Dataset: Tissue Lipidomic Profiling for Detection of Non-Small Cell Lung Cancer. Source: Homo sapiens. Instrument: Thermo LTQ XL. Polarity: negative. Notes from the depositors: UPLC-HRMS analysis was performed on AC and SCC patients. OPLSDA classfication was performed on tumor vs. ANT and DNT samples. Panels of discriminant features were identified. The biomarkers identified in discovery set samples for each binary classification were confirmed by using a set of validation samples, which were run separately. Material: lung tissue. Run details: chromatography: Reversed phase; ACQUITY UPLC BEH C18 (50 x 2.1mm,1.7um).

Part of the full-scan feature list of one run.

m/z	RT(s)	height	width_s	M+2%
814.5936	439	1.4e6	17	-
786.5278	440	1.3e7	51	13
145.9980	441	7.5e5	12	-
112.9838	443	1.0e6	7	-
582.5094	444	4.7e7	12	9
536.5029	444	1.1e6	12	11
599.4992	444	9.5e5	21	-
722.5123	446	5.1e7	26	12
650.4965	451	5.5e6	19	9
572.4801	451	1.9e6	20	31
748.5262	454	2.6e7	30	22
781.5681	454	2.3e6	31	4
887.5630	455	3.8e6	16	17
124.9976	455	1.1e6	31	-
718.5371	455	1.1e6	21	-
778.5597	458	9.0e7	31	12
775.5487	458	6.1e7	19	13
608.5247	458	1.1e6	25	12
836.5427	459	5.7e6	17	-
744.5179	459	2.1e6	17	-
823.5473	459	8.9e5	15	-
794.5322	459	6.4e5	14	-
735.5169	462	2.0e6	17	-
871.5692	462	8.5e5	19	-
812.5433	463	2.4e7	17	13
776.5980	463	1.4e6	26	-
801.5634	463	1.2e6	31	-
800.5474	463	6.9e5	26	-
751.5408	464	1.4e6	36	-
804.5749	466	4.2e7	28	14
854.5901	466	1.3e7	26	15
761.5330	466	7.6e6	15	12
698.5118	467	5.1e6	16	-
728.5220	467	5.6e5	17	-
775.5951	469	2.6e6	28	-
790.5372	470	3.4e6	21	27
725.5308	470	2.0e6	30	-
913.5792	472	1.6e6	19	17
145.9980	479	7.9e5	34	-
124.9976	481	1.2e6	15	-
838.5587	482	1.2e7	19	15
118.0030	482	1.1e6	13	-
830.5907	487	3.3e7	24	15
112.9839	491	1.5e6	28	-
652.5122	491	1.3e6	14	8
584.5251	493	2.3e6	26	10
792.5780	493	1.6e6	18	16
133.9980	493	6.8e5	24	-
736.5273	496	2.6e6	28	-
863.5640	498	1.3e7	25	16
690.5067	498	8.1e5	27	-
840.6106	502	8.2e5	25	15
133.9980	505	7.1e5	10	-
749.5323	506	1.2e7	16	-
716.5225	512	9.2e6	30	12
118.0030	512	1.3e6	28	-
792.5514	512	1.1e6	18	16
145.9980	512	8.3e5	56	-
775.5484	513	3.7e7	36	-
766.5382	513	2.8e7	26	13
762.5641	513	3.0e6	26	-
596.5248	513	7.1e5	20	-
889.5797	513	5.7e5	37	17
763.5679	518	1.4e6	25	-
788.5442	519	5.7e7	39	-
838.5960	519	8.0e5	20	-
856.6053	521	2.9e6	27	16
790.5498	523	7.7e6	38	-
792.5773	523	1.8e6	23	20
774.5423	527	7.0e6	22	-
118.0030	530	1.2e6	23	-
815.5625	530	9.7e5	60	-
818.5904	531	1.0e6	24	20
742.5383	534	1.8e7	20	12
133.9980	534	6.1e5	13	-
764.5798	535	4.6e6	22	11
814.5593	536	2.0e6	60	-
802.5591	537	1.4e6	44	-
112.9839	537	8.0e5	24	-
840.5730	537	6.6e5	82	-
790.5956	539	4.5e6	23	-
145.9981	542	7.2e5	20	-
840.6114	543	2.5e6	21	15
118.0030	544	1.2e6	24	-
112.9839	544	1.0e6	8	-
133.9980	545	6.4e5	14	-
191.0185	552	8.3e5	91	-
112.9839	553	1.0e6	9	-
133.9980	555	5.9e5	7	-
882.6215	558	9.6e5	21	17
792.5499	561	8.4e5	24	-
118.0030	565	9.4e5	8	-
768.5533	567	3.3e6	27	12
674.5118	567	9.4e5	27	-
816.6109	570	9.0e5	44	-
750.5440	573	5.0e7	23	13
777.5624	573	6.4e6	32	-
700.5279	574	2.1e7	21	11
118.0030	574	1.1e6	9	-
775.9501	577	7.3e5	21	-
730.5375	577	7.2e5	19	13
112.9839	578	9.2e5	8	-
803.5743	579	6.0e5	40	-
772.5489	581	1.3e6	32	-
118.0030	585	1.0e6	8	-
627.5307	586	8.1e5	32	11
610.5406	588	7.4e6	20	9
124.9976	588	6.6e5	9	-
600.5118	589	1.0e6	32	-
806.5905	593	1.4e7	22	13
753.5614	593	2.0e6	28	-
678.5279	593	1.9e6	25	-
112.9839	593	1.2e6	16	-
223.0273	593	6.8e5	24	-
1099.2704	593	6.7e5	21	93
239.0587	593	6.6e5	22	-
165.0394	593	6.1e5	21	-
726.5432	597	6.6e6	39	-
803.6269	597	6.3e6	25	13
118.0030	597	1.1e6	9	-
124.9976	598	9.1e5	12	-
832.6062	602	1.7e7	27	15
855.6583	603	9.3e6	29	15
774.5644	603	1.5e6	15	-
124.9976	603	8.8e5	12	-
794.5691	604	4.2e6	21	14
112.9839	604	1.4e6	22	-
636.5562	604	1.2e6	28	-
145.9980	604	7.6e5	236	-
764.5544	604	5.8e5	24	-
118.0030	605	1.1e6	5	-
662.5719	605	7.9e5	29	13
829.6425	610	2.5e6	29	14
688.5875	616	1.1e6	37	14
858.6217	616	7.9e5	46	16
728.5549	619	1.0e6	48	-
124.9976	622	8.5e5	27	-
112.9839	626	1.4e6	6	-
118.0030	628	9.5e5	7	-
133.9980	632	6.2e5	55	-
118.0030	633	9.6e5	6	-
609.5565	633	5.9e5	21	6
718.5380	638	5.9e5	28	13
124.9976	639	6.2e5	27	-
714.5430	644	6.0e5	31	12
118.0030	645	9.0e5	7	-
744.5544	648	2.0e7	27	11
842.5901	656	3.3e6	29	17
118.0030	656	9.6e5	20	-
231.9306	656	7.7e5	7	-
770.5690	663	7.2e5	55	14
816.5747	664	4.7e6	28	14
843.6582	665	9.1e5	48	18
875.6842	671	8.3e5	33	-
868.6055	675	5.7e5	31	18
778.5758	676	6.0e6	29	-
817.6417	677	7.2e5	27	-
112.9839	689	1.6e6	53	-
792.6109	691	9.3e5	31	-
118.0030	701	8.2e5	12	-
112.9839	718	1.8e6	50	-
702.5432	721	8.6e5	36	-
118.0030	728	7.9e5	32	-
728.5591	731	7.2e6	42	-
118.0030	740	8.2e5	9	-
776.9582	748	8.0e5	25	-
118.0030	751	9.1e5	19	-
112.9839	753	1.6e6	5	-
857.6747	757	2.6e7	35	-
112.9839	757	1.6e6	5	-
1016.7239	763	8.4e5	26	24
112.9838	766	1.7e6	12	-
124.9976	766	1.4e6	43	-
730.5733	767	1.6e6	24	-
754.5742	767	1.1e6	44	-
638.5718	768	4.5e6	42	-
706.5590	768	2.5e6	23	12
628.5429	768	5.8e5	40	29
118.0030	774	8.4e5	19	-
759.5936	775	2.8e6	36	-
112.9838	779	1.7e6	17	-
758.5903	781	5.6e6	36	-
760.5968	781	7.1e5	36	-
732.5748	789	2.3e6	26	13
681.5776	790	1.2e6	31	20
654.5586	790	7.2e5	24	-
680.5742	791	1.5e6	35	-
655.5620	791	5.7e5	45	-
707.5934	794	1.1e6	36	-
690.6033	796	1.4e7	39	-
664.5876	796	6.1e6	29	11
883.6895	796	7.5e5	44	-
831.6586	798	1.7e7	49	-
854.6710	801	5.8e6	12	17
780.5903	801	1.4e6	20	-
844.6454	801	6.1e5	9	35
798.6002	802	1.9e6	18	-
772.5844	803	3.3e6	10	12
822.6003	803	1.8e6	10	-
830.5896	803	7.3e5	29	-
828.6554	804	5.9e6	9	15
870.6212	804	5.2e6	17	17
860.6910	804	3.4e6	10	5
818.5872	804	6.7e5	18	-
833.6687	808	4.4e6	20	14
640.5871	808	7.2e5	12	15
844.6059	809	2.6e7	13	15
788.5431	809	4.6e6	49	14
871.6897	809	3.6e6	11	19
710.6293	809	1.8e6	10	11
896.6365	809	1.2e6	10	17
693.6216	809	8.8e5	10	-
750.5427	810	1.7e6	43	-
775.5476	810	1.7e6	38	26
816.5743	810	1.6e6	29	-
842.5897	810	1.2e6	30	-
799.6036	810	8.7e5	18	-
700.5273	810	6.2e5	42	-
885.5477	810	5.7e5	28	-
845.6739	811	2.5e7	10	16
652.5873	811	2.6e6	8	9
922.6897	812	1.9e6	10	19
877.6991	812	1.9e6	12	17
704.6185	812	7.9e5	9	13
678.6030	814	4.8e6	15	12
118.0030	814	8.3e5	28	-
746.5915	814	6.7e5	10	11
223.0273	815	3.7e6	7	-
165.0394	815	2.6e6	7	-
239.0586	815	2.6e6	7	-
313.0777	815	1.9e6	7	-
149.0080	815	1.5e6	7	-
896.6741	815	1.1e6	10	-
297.0462	815	5.7e5	9	-
832.6183	817	2.4e6	10	-
776.9578	817	7.7e5	33	-
875.6837	818	2.3e6	9	-
112.9839	818	1.3e6	13	-
898.6880	818	1.2e6	10	16
756.5898	819	3.7e6	10	-
806.6063	819	2.2e6	12	-
730.5741	819	1.5e6	10	-
1180.7920	821	4.9e6	7	27
782.6054	821	2.0e6	14	-
842.6709	822	3.3e6	8	15
874.6991	822	9.1e5	7	-
676.6237	822	7.7e5	10	-
650.6082	822	7.1e5	9	13
808.6209	823	1.9e6	12	-
858.6224	823	1.5e6	10	-
885.7047	824	4.5e6	10	16
692.6192	826	1.1e8	11	12
760.6056	826	1.2e7	12	12
682.5898	826	3.3e6	13	32
709.6089	826	1.8e6	13	-
1018.7392	828	1.9e6	11	28
646.6120	828	1.5e6	11	19
859.6902	829	1.1e8	11	15
666.6032	829	4.9e7	9	11
734.5901	829	5.3e6	10	-
872.6811	829	1.8e6	10	-
799.6657	829	1.8e6	11	15
656.5738	829	1.5e6	10	25
927.6763	829	1.4e6	18	21
834.6315	829	6.1e5	23	-
718.6339	830	2.5e6	9	13
620.5967	830	8.6e5	9	-
698.6285	831	6.6e5	10	17
223.0273	832	2.8e6	9	9
165.0393	832	2.7e6	7	7
239.0586	832	2.3e6	8	-
313.0777	832	1.6e6	7	-
149.0080	832	1.6e6	8	-
771.6370	832	1.2e6	8	-
124.9976	832	1.1e6	18	-
826.6314	832	1.1e6	17	-
850.6308	834	7.5e5	8	-
800.6157	836	3.0e6	10	13
856.6868	837	1.0e7	10	-
872.6371	838	1.0e7	16	15
695.6324	838	2.6e6	21	-
863.7099	839	7.5e5	10	-
133.9979	839	6.0e5	21	-
669.6221	841	1.2e6	10	5
706.6343	842	2.2e6	11	12
900.7040	842	5.6e5	16	-
680.6189	844	1.6e7	8	12
873.7058	844	4.2e6	10	14
748.6057	844	2.0e6	8	12
712.6450	844	1.2e6	10	12
670.5899	845	1.0e6	10	28
924.7077	845	6.2e5	9	41
697.6089	845	5.9e5	11	10
223.0273	846	3.6e6	8	9
239.0587	846	2.5e6	8	-
165.0394	846	2.4e6	8	-
149.0080	846	1.5e6	7	-
313.0778	846	1.3e6	8	-
112.9839	848	1.9e6	30	-
810.6368	848	1.5e6	12	-
784.6210	848	1.3e6	11	-
678.6392	853	1.1e6	10	-
720.6496	856	2.6e6	10	14
762.6214	857	4.5e6	17	-
887.7205	857	3.9e6	11	16
694.6349	858	7.9e7	9	12
684.6058	858	4.9e6	13	34
711.6244	858	2.6e6	13	-
1009.7458	858	2.4e6	8	25
648.6275	858	1.1e6	8	15
983.7301	858	9.4e5	8	27
1035.7612	859	1.2e6	10	24
828.6472	862	2.7e6	8	17
697.6524	868	1.9e6	11	6
764.6318	868	8.9e5	21	-
112.9839	869	2.4e6	7	-
124.9976	869	6.9e5	41	-
708.6499	872	2.3e6	8	13
812.6524	872	9.0e5	9	15
838.6678	872	7.2e5	8	15
1011.7619	876	1.5e6	10	23
985.7463	877	7.5e5	9	22
1037.7771	879	8.4e5	13	24
112.9839	882	2.5e6	13	-
722.6657	884	1.8e6	10	13
248.9595	890	9.1e5	8	-
1013.7773	896	6.3e5	8	25
1039.7929	896	5.8e5	8	24
723.4773	899	9.1e5	7	-
231.9307	942	6.8e5	37	-
134.8931	952	6.9e5	41	-
112.9840	957	3.1e6	57	-
170.8319	960	9.4e5	16	48
168.8348	960	5.9e5	18	-
112.9840	975	3.5e6	21	-
112.9840	1014	3.4e6	11	-
112.9840	1033	3.3e6	5	-
112.9840	1037	3.3e6	5	-
112.9840	1051	3.2e6	18	-
